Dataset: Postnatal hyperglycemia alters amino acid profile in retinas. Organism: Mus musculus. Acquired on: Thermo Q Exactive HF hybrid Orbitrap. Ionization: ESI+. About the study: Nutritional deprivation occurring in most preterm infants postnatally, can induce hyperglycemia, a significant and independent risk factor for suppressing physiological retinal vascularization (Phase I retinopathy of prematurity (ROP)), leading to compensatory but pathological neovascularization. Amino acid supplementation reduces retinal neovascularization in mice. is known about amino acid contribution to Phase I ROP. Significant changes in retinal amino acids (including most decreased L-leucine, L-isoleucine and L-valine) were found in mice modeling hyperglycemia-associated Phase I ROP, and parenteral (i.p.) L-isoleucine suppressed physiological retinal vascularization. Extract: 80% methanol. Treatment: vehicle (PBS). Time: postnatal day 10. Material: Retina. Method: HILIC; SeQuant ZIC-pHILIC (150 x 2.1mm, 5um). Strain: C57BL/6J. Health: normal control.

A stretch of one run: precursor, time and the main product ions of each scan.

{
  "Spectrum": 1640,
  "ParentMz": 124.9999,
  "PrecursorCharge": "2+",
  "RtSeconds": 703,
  "ms2": [[83.061,36],[84.045,62],[98.985,893],[125.000,999]]
}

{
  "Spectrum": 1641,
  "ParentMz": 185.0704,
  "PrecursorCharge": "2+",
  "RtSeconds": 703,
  "ms2": [[60.082,101],[61.085,130],[71.074,64],[72.077,202],[86.097,41],[87.100,999],[98.985,451],[125.000,357],[126.003,232]]
}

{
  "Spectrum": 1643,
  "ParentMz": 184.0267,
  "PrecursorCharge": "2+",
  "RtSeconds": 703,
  "ms2": [[60.082,248],[71.074,249],[86.097,999],[98.985,413],[125.000,520]]
}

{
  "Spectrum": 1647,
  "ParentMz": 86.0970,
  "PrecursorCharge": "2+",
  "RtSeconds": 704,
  "ms2": [[68.050,56],[69.034,999],[71.074,43]]
}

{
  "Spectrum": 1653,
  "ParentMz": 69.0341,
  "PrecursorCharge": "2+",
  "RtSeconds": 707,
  "ms2": [[52.494,14],[53.003,38],[56.877,15],[58.200,15],[69.034,999],[78.271,14],[88.361,18]]
}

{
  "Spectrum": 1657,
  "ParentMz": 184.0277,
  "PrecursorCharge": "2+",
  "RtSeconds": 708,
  "ms2": [[60.082,245],[71.074,263],[86.097,999],[98.985,441],[125.000,522]]
}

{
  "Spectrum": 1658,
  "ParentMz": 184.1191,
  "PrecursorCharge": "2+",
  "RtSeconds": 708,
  "ms2": [[60.082,232],[71.074,245],[86.097,999],[98.985,429],[104.107,41],[125.000,521]]
}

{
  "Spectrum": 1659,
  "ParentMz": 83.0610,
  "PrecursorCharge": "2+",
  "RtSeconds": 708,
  "ms2": [[54.890,400],[59.862,380],[61.988,493],[63.526,417],[70.709,378],[83.061,999],[86.118,446],[91.507,440]]
}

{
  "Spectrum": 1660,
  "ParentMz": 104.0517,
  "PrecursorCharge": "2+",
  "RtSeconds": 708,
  "ms2": [[69.034,335],[86.061,242],[87.045,999]]
}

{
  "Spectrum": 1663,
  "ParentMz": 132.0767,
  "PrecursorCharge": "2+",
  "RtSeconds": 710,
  "ms2": [[90.056,999],[132.077,657]]
}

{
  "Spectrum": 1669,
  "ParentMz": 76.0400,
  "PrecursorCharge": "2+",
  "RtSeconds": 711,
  "ms2": [[57.688,110],[58.066,141],[70.552,126],[73.647,103],[76.040,999],[82.634,140],[83.638,127]]
}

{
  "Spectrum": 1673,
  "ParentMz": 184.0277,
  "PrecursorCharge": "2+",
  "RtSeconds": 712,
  "ms2": [[60.082,228],[71.074,218],[86.097,999],[98.985,360],[104.107,42],[125.000,531]]
}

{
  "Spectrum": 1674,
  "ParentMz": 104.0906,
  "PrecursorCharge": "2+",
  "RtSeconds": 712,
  "ms2": [[69.034,354],[86.061,243],[87.045,999]]
}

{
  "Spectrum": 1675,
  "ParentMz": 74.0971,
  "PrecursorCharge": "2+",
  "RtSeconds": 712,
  "ms2": [[51.290,13],[56.530,10],[57.070,12],[67.190,10],[74.097,999]]
}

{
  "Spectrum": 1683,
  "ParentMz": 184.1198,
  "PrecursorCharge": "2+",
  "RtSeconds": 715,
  "ms2": [[56.050,43],[60.082,239],[71.074,252],[86.097,999],[98.985,397],[104.107,43],[125.000,533]]
}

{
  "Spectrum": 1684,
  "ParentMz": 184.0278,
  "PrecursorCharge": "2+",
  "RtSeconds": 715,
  "ms2": [[60.082,246],[71.074,239],[86.097,999],[98.985,386],[104.107,41],[125.000,548]]
}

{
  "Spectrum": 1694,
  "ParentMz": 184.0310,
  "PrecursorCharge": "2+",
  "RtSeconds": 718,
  "ms2": [[60.082,243],[71.074,243],[86.097,999],[98.985,413],[104.107,43],[125.000,529]]
}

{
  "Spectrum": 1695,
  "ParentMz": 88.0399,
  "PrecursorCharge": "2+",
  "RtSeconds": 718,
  "ms2": [[50.826,73],[53.322,47],[58.387,46],[70.030,215],[70.066,131],[88.040,999],[93.422,52]]
}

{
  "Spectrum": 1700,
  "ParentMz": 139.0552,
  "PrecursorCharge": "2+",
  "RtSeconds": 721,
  "ms2": [[52.514,75],[55.432,82],[63.335,73],[77.028,999],[92.047,597]]
}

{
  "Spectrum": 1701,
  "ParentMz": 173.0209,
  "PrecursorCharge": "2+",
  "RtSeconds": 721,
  "ms2": [[98.985,999]]
}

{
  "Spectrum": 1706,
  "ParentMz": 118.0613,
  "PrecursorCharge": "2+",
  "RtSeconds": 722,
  "ms2": [[54.339,63],[55.030,149],[60.057,70],[62.659,54],[72.056,986],[72.082,77],[73.040,436],[76.040,999],[89.068,116],[100.056,81],[101.035,721],[105.729,62],[118.061,983]]
}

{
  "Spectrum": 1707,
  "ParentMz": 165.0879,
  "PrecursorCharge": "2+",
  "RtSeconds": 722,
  "ms2": [[88.061,47],[89.068,181],[100.056,111],[102.072,54],[118.079,999],[165.088,325]]
}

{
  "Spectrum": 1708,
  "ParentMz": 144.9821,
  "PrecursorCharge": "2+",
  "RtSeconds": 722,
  "ms2": [[50.624,45],[62.930,557],[77.294,43],[95.076,48],[115.401,40],[121.966,999],[133.838,50],[144.982,68]]
}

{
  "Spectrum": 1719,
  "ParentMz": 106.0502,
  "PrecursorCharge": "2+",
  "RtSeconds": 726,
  "ms2": [[60.045,999],[88.040,124],[106.050,40]]
}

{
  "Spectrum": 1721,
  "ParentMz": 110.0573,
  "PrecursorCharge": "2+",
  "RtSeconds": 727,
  "ms2": [[63.049,999],[83.061,130],[92.047,102],[93.045,80],[110.058,43]]
}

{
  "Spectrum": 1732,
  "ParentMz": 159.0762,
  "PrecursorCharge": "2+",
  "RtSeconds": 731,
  "ms2": [[70.066,999],[113.071,503],[114.055,97],[115.087,63],[159.076,198]]
}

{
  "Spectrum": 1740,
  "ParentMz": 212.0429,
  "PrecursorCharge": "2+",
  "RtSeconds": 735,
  "ms2": [[58.066,999],[59.050,151],[72.081,722],[88.076,217],[90.056,633],[90.092,497],[114.067,618],[122.995,91],[123.011,449],[123.980,119],[168.069,160],[194.033,92],[195.017,102],[215.771,97]]
}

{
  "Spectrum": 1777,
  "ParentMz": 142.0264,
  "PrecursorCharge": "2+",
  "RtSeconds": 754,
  "ms2": [[55.411,999],[56.550,950],[60.301,732],[62.659,939],[78.620,768],[85.867,828],[87.659,947],[100.856,882],[110.643,846],[115.410,782],[121.913,830],[144.833,925]]
}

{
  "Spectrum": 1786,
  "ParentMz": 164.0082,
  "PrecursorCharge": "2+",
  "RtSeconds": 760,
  "ms2": [[117.076,89],[120.966,999],[164.009,81]]
}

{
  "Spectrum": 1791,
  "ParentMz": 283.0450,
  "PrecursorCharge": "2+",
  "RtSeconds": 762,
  "ms2": [[142.026,999]]
}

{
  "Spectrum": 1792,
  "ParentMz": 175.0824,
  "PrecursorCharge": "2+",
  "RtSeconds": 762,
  "ms2": [[60.056,999],[70.029,91],[78.267,41],[87.056,377],[98.024,42],[99.008,92],[112.050,58],[115.050,65],[116.034,105],[130.061,50],[133.061,78],[158.056,335],[175.083,558]]
}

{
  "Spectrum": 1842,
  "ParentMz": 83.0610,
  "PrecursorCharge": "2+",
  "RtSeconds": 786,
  "ms2": [[74.208,386],[76.117,377],[83.061,999]]
}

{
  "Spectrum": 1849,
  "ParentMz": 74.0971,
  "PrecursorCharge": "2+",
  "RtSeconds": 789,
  "ms2": [[53.521,10],[56.050,19],[56.550,13],[74.097,999],[78.273,10],[84.685,10]]
}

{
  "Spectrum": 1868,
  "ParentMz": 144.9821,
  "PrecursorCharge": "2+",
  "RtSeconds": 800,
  "ms2": [[62.930,560],[81.425,45],[121.966,999],[144.982,100]]
}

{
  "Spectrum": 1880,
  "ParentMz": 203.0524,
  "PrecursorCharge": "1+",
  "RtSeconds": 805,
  "ms2": [[51.519,77],[53.781,72],[57.818,67],[65.060,71],[119.563,64],[129.624,66],[148.349,84],[152.367,73],[185.546,66],[203.053,999]]
}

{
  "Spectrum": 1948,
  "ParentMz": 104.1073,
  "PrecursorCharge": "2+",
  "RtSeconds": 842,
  "ms2": [[58.066,46],[60.081,359],[104.107,999]]
}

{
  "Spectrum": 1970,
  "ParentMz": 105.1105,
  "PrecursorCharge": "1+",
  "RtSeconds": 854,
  "ms2": [[58.066,27],[59.069,27],[60.081,140],[61.085,209],[105.111,999]]
}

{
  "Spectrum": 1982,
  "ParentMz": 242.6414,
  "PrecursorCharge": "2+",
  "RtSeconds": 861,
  "ms2": [[58.066,327],[84.081,376],[88.040,475],[134.045,212],[153.612,230],[185.128,410],[214.615,225],[234.129,204],[240.171,129],[242.642,999],[306.217,143],[334.211,132],[351.238,167],[369.248,287]]
}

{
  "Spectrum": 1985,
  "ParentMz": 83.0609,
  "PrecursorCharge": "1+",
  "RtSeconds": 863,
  "ms2": [[58.032,455],[65.795,491],[83.061,999]]
}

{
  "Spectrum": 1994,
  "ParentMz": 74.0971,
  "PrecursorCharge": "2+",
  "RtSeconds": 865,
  "ms2": [[57.046,7],[57.071,6],[62.660,5],[74.097,999],[88.359,6]]
}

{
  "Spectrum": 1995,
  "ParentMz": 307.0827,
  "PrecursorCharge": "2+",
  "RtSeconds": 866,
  "ms2": [[76.022,125],[76.040,235],[84.045,999],[85.040,95],[130.050,846],[177.033,133],[179.048,109],[231.044,196],[235.021,99],[257.078,82],[275.567,113],[298.571,114],[307.083,135],[355.074,350]]
}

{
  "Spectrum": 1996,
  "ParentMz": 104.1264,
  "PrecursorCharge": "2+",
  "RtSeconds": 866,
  "ms2": [[58.066,117],[60.082,999]]
}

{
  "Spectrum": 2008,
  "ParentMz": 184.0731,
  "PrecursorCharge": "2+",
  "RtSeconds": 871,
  "ms2": [[60.082,80],[62.659,16],[68.264,16],[71.074,99],[74.466,17],[86.097,382],[98.985,121],[125.000,208],[184.073,999]]
}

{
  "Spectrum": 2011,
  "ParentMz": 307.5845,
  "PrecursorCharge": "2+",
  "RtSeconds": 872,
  "ms2": [[76.022,106],[76.040,270],[84.045,999],[85.048,204],[130.050,768],[131.054,171],[177.033,150],[213.319,335],[231.044,188],[276.069,118],[299.071,122],[307.585,168],[355.074,201],[356.077,204]]
}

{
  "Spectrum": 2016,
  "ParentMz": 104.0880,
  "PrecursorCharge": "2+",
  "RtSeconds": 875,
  "ms2": [[58.066,111],[60.082,999]]
}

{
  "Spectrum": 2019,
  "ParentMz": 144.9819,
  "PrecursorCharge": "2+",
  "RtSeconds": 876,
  "ms2": [[62.930,539],[121.966,999],[144.982,93]]
}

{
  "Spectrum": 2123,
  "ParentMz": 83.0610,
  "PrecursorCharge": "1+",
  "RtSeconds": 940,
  "ms2": [[60.039,419],[78.365,430],[78.577,475],[83.061,999]]
}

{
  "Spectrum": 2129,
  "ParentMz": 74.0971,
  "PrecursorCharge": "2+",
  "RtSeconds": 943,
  "ms2": [[52.788,8],[57.071,8],[57.117,8],[58.404,8],[74.097,999]]
}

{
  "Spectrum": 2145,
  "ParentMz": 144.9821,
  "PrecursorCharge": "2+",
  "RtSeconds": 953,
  "ms2": [[62.930,495],[69.827,45],[121.966,999],[136.511,41],[144.983,103],[150.689,40]]
}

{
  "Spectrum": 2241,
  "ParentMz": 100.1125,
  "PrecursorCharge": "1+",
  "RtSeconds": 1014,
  "ms2": [[54.013,42],[55.055,903],[83.086,999],[100.113,323]]
}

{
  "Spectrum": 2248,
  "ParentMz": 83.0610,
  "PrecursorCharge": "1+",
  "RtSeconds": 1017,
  "ms2": [[50.011,290],[55.055,999],[57.070,273],[83.061,908]]
}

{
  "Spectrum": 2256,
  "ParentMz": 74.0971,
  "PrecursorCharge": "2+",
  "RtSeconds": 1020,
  "ms2": [[50.423,9],[56.050,10],[74.097,999]]
}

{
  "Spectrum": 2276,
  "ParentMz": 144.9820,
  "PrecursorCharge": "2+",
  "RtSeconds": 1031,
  "ms2": [[62.930,511],[100.530,52],[110.097,40],[121.967,999],[131.054,42],[144.982,66],[157.077,46]]
}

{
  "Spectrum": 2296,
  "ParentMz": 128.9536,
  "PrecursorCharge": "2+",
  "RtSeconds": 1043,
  "ms2": [[61.395,63],[62.982,296],[69.730,64],[78.576,53],[100.529,61],[128.954,999],[137.000,60]]
}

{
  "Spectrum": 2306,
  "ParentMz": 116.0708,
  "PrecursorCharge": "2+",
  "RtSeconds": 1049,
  "ms2": [[70.066,999],[116.071,176]]
}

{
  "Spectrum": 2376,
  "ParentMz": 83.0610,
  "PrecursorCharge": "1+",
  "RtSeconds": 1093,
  "ms2": [[50.099,316],[57.892,348],[67.183,491],[83.061,999]]
}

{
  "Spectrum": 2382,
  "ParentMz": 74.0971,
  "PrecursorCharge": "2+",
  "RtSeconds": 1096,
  "ms2": [[53.960,8],[69.786,11],[74.097,999]]
}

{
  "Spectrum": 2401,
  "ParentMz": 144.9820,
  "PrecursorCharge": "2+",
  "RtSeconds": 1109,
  "ms2": [[62.930,577],[88.357,42],[121.966,999],[144.982,112],[151.236,41],[157.081,48]]
}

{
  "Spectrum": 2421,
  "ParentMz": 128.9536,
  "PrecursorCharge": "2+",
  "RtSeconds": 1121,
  "ms2": [[52.414,40],[62.983,234],[64.635,51],[69.638,45],[77.061,45],[87.728,45],[89.312,48],[100.529,52],[128.954,999]]
}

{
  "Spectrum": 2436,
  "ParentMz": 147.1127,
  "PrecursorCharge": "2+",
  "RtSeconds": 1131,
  "ms2": [[84.081,999],[130.087,257]]
}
